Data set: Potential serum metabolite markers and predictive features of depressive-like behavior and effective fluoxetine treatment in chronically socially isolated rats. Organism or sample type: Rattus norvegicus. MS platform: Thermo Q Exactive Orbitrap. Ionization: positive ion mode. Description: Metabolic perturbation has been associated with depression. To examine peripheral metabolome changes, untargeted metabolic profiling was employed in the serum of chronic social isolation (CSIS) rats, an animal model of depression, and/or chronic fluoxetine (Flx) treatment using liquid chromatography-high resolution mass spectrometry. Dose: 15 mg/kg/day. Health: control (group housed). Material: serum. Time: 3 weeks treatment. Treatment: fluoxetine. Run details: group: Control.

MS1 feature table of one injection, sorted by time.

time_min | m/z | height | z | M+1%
7.53 | 812.541 | 1.1e6 | 1 | 45
7.53 | 258.134 | 3.2e5 | - | -
7.53 | 99.091 | 2.4e5 | - | -
7.53 | 134.117 | 2.0e5 | - | -
7.53 | 460.253 | 1.8e5 | - | -
7.53 | 255.064 | 1.3e5 | - | -
7.53 | 132.055 | 8.6e4 | - | -
7.53 | 140.010 | 8.2e4 | - | -
7.53 | 141.983 | 7.0e4 | - | -
7.53 | 840.571 | 7.0e4 | - | -
7.53 | 153.102 | 6.2e4 | - | -
7.53 | 157.006 | 5.1e4 | - | -
7.53 | 169.097 | 3.7e4 | - | -
7.58 | 319.164 | 1.4e6 | - | -
7.58 | 431.096 | 4.4e5 | - | -
7.58 | 332.243 | 2.9e5 | - | -
7.58 | 183.112 | 2.5e5 | - | -
7.58 | 788.542 | 1.5e5 | 1 | 62
7.58 | 220.100 | 1.3e5 | - | -
7.63 | 190.143 | 2.9e5 | - | -
7.63 | 146.060 | 2.7e5 | - | -
7.63 | 254.069 | 2.1e5 | - | -
7.63 | 184.133 | 1.9e5 | - | -
7.63 | 441.239 | 1.8e5 | - | -
7.63 | 371.144 | 1.4e5 | - | -
7.63 | 296.079 | 1.0e5 | - | -
7.63 | 152.070 | 8.6e4 | - | -
7.63 | 790.555 | 8.0e4 | - | -
7.63 | 226.107 | 7.8e4 | - | -
7.63 | 210.112 | 7.5e4 | - | -
7.63 | 371.370 | 5.7e4 | - | -
7.69 | 74.096 | 1.1e6 | 1 | 6
7.69 | 128.070 | 1.0e6 | 1 | 7
7.69 | 279.170 | 8.9e5 | - | -
7.69 | 123.055 | 8.1e5 | 1 | 9
7.69 | 476.276 | 7.3e5 | 1 | 28
7.69 | 156.102 | 6.8e5 | - | -
7.69 | 459.249 | 5.8e5 | - | -
7.69 | 311.159 | 5.4e5 | - | -
7.69 | 200.128 | 3.8e5 | - | -
7.69 | 435.249 | 3.0e5 | 1 | 21
7.69 | 156.065 | 2.6e5 | - | -
7.69 | 114.091 | 2.3e5 | - | -
7.69 | 141.113 | 2.0e5 | - | -
7.69 | 168.065 | 2.0e5 | - | -
7.69 | 417.239 | 1.9e5 | - | -
7.69 | 150.055 | 1.9e5 | - | -
7.69 | 330.227 | 1.5e5 | - | -
7.69 | 142.086 | 1.4e5 | - | -
7.69 | 180.102 | 1.2e5 | - | -
7.69 | 127.086 | 1.1e5 | - | -
7.69 | 256.299 | 1.1e5 | - | -
7.69 | 126.066 | 9.7e4 | - | -
7.69 | 287.236 | 9.6e4 | - | -
7.69 | 180.065 | 8.6e4 | - | -
7.69 | 151.096 | 7.1e4 | - | -
7.69 | 130.061 | 5.0e4 | - | -
7.69 | 136.075 | 4.8e4 | - | -
7.69 | 186.112 | 4.7e4 | - | -
7.69 | 113.071 | 4.6e4 | - | -
7.74 | 204.086 | 1.5e6 | - | -
7.74 | 222.097 | 9.7e5 | - | -
7.74 | 186.076 | 7.6e5 | - | -
7.74 | 138.055 | 5.1e5 | - | -
7.74 | 144.065 | 4.4e5 | - | -
7.74 | 256.117 | 3.7e5 | - | -
7.74 | 259.930 | 2.6e5 | - | -
7.74 | 257.932 | 2.6e5 | - | -
7.74 | 69.045 | 1.6e5 | - | -
7.74 | 94.065 | 1.3e5 | - | -
7.74 | 124.039 | 1.3e5 | - | -
7.74 | 393.239 | 1.3e5 | - | -
7.74 | 216.905 | 1.2e5 | - | -
7.74 | 223.988 | 8.6e4 | - | -
7.74 | 274.164 | 7.8e4 | - | -
7.74 | 428.276 | 7.5e4 | - | -
7.80 | 84.057 | 1.5e6 | - | -
7.80 | 110.020 | 1.1e6 | - | -
7.80 | 494.359 | 9.2e5 | - | -
7.80 | 73.076 | 4.6e5 | - | -
7.80 | 158.117 | 4.6e5 | - | -
7.80 | 176.074 | 3.9e5 | - | -
7.80 | 123.085 | 3.5e5 | - | -
7.80 | 130.122 | 3.0e5 | - | -
7.80 | 105.042 | 2.7e5 | - | -
7.80 | 188.128 | 2.3e5 | - | -
7.80 | 171.149 | 1.9e5 | - | -
7.80 | 112.075 | 6.6e4 | - | -
7.80 | 156.072 | 6.5e4 | - | -
7.85 | 371.326 | 4.3e5 | - | -
7.85 | 196.016 | 1.9e5 | - | -
7.85 | 141.102 | 1.4e5 | - | -
7.85 | 133.032 | 9.8e4 | - | -
7.85 | 205.017 | 9.6e4 | - | -
7.85 | 89.506 | 9.1e4 | - | -
7.85 | 134.071 | 7.5e4 | - | -
7.85 | 124.100 | 6.5e4 | - | -
7.91 | 182.985 | 1.6e6 | - | -
7.91 | 218.147 | 1.4e6 | - | -
7.91 | 83.058 | 1.4e6 | - | -
7.91 | 218.153 | 9.3e5 | - | -
7.91 | 218.121 | 7.9e5 | - | -
7.91 | 263.095 | 5.5e5 | - | -
7.91 | 361.273 | 5.4e5 | - | -
7.91 | 102.128 | 4.5e5 | - | -
7.91 | 143.118 | 3.2e5 | - | -
7.91 | 197.001 | 2.7e5 | - | -
7.91 | 83.051 | 2.1e5 | - | -
7.91 | 130.533 | 1.9e5 | - | -
7.91 | 132.531 | 1.3e5 | - | -
7.91 | 180.989 | 1.0e5 | - | -
7.91 | 368.424 | 1.0e5 | - | -
7.91 | 328.320 | 9.9e4 | - | -
7.91 | 60.080 | 7.5e4 | - | -
7.91 | 125.107 | 7.3e4 | - | -
7.91 | 391.283 | 5.9e4 | - | -
7.96 | 341.304 | 1.7e6 | 1 | 26
7.96 | 144.102 | 1.7e6 | - | -
7.96 | 144.982 | 1.5e6 | 1 | 5
7.96 | 219.136 | 1.5e6 | - | -
7.96 | 313.273 | 1.1e6 | - | -
7.96 | 159.065 | 1.1e6 | - | -
7.96 | 186.058 | 7.0e5 | - | -
7.96 | 528.307 | 6.5e5 | 1 | 31
7.96 | 530.323 | 5.5e5 | - | -
7.96 | 337.273 | 5.2e5 | - | -
7.96 | 101.071 | 4.4e5 | - | -
7.96 | 154.990 | 4.3e5 | - | -
7.96 | 126.055 | 3.7e5 | - | -
7.96 | 508.339 | 3.4e5 | - | -
7.96 | 339.288 | 3.2e5 | - | -
7.96 | 159.112 | 3.0e5 | - | -
7.96 | 211.144 | 2.8e5 | - | -
7.96 | 240.231 | 2.3e5 | - | -
7.96 | 139.988 | 2.2e5 | - | -
7.96 | 510.354 | 2.2e5 | - | -
7.96 | 566.435 | 2.2e5 | - | -
7.96 | 131.533 | 1.7e5 | - | -
7.96 | 110.522 | 1.5e5 | - | -
7.96 | 111.020 | 1.2e5 | - | -
7.96 | 162.112 | 8.9e4 | - | -
7.96 | 318.190 | 8.7e4 | - | -
7.96 | 327.288 | 8.3e4 | - | -
7.96 | 201.991 | 6.4e4 | - | -
7.96 | 97.076 | 5.3e4 | - | -
7.96 | 152.107 | 4.6e4 | - | -
8.02 | 83.063 | 1.6e6 | - | -
8.02 | 84.081 | 1.3e6 | 1 | 6
8.02 | 638.328 | 1.3e6 | 1 | 33
8.02 | 343.294 | 8.7e5 | 1 | 22
8.02 | 621.301 | 8.5e5 | 1 | 37
8.02 | 267.170 | 5.2e5 | - | -
8.02 | 506.323 | 4.9e5 | - | -
8.02 | 114.066 | 3.0e5 | - | -
8.02 | 196.097 | 2.9e5 | - | -
8.02 | 157.133 | 2.1e5 | - | -
8.02 | 129.138 | 1.8e5 | - | -
8.02 | 262.164 | 1.2e5 | - | -
8.02 | 109.022 | 1.2e5 | - | -
8.02 | 367.339 | 7.4e4 | - | -
8.02 | 139.086 | 5.9e4 | - | -
8.02 | 133.063 | 5.4e4 | - | -
8.02 | 134.106 | 5.2e4 | - | -
8.02 | 210.149 | 3.7e4 | - | -
8.07 | 468.307 | 1.4e6 | - | -
8.07 | 603.291 | 1.0e6 | 1 | 30
8.07 | 618.359 | 7.0e5 | - | -
8.07 | 171.112 | 3.6e5 | - | -
8.07 | 110.060 | 3.6e5 | - | -
8.07 | 100.112 | 2.6e5 | - | -
8.07 | 120.055 | 1.3e5 | - | -
8.07 | 429.371 | 1.0e5 | - | -
8.07 | 162.076 | 8.2e4 | - | -
8.07 | 143.081 | 4.9e4 | - | -
8.13 | 102.066 | 1.2e6 | - | -
8.13 | 197.128 | 1.1e6 | - | -
8.13 | 102.091 | 1.0e6 | - | -
8.13 | 174.126 | 5.8e5 | - | -
8.13 | 162.055 | 4.2e5 | - | -
8.13 | 224.011 | 3.5e5 | - | -
8.13 | 155.117 | 3.5e5 | - | -
8.13 | 597.301 | 3.5e5 | - | -
8.13 | 614.328 | 3.4e5 | - | -
8.13 | 590.328 | 3.0e5 | - | -
8.13 | 288.180 | 1.4e5 | - | -
8.13 | 83.072 | 9.2e4 | - | -
8.13 | 137.987 | 8.8e4 | - | -
8.13 | 157.006 | 7.1e4 | - | -
8.13 | 226.011 | 6.7e4 | - | -
8.13 | 82.042 | 5.5e4 | - | -
8.13 | 67.029 | 4.1e4 | - | -
8.18 | 818.603 | 4.7e5 | - | -
8.18 | 83.068 | 1.9e5 | - | -
8.18 | 141.958 | 9.9e4 | - | -
8.24 | 824.613 | 1.7e6 | - | -
8.24 | 792.588 | 8.9e5 | 1 | 49
8.29 | 824.577 | 1.6e6 | 1 | 52
8.29 | 822.562 | 1.4e6 | 1 | 59
8.35 | 800.614 | 1.0e6 | - | -
8.35 | 815.632 | 6.3e5 | - | -
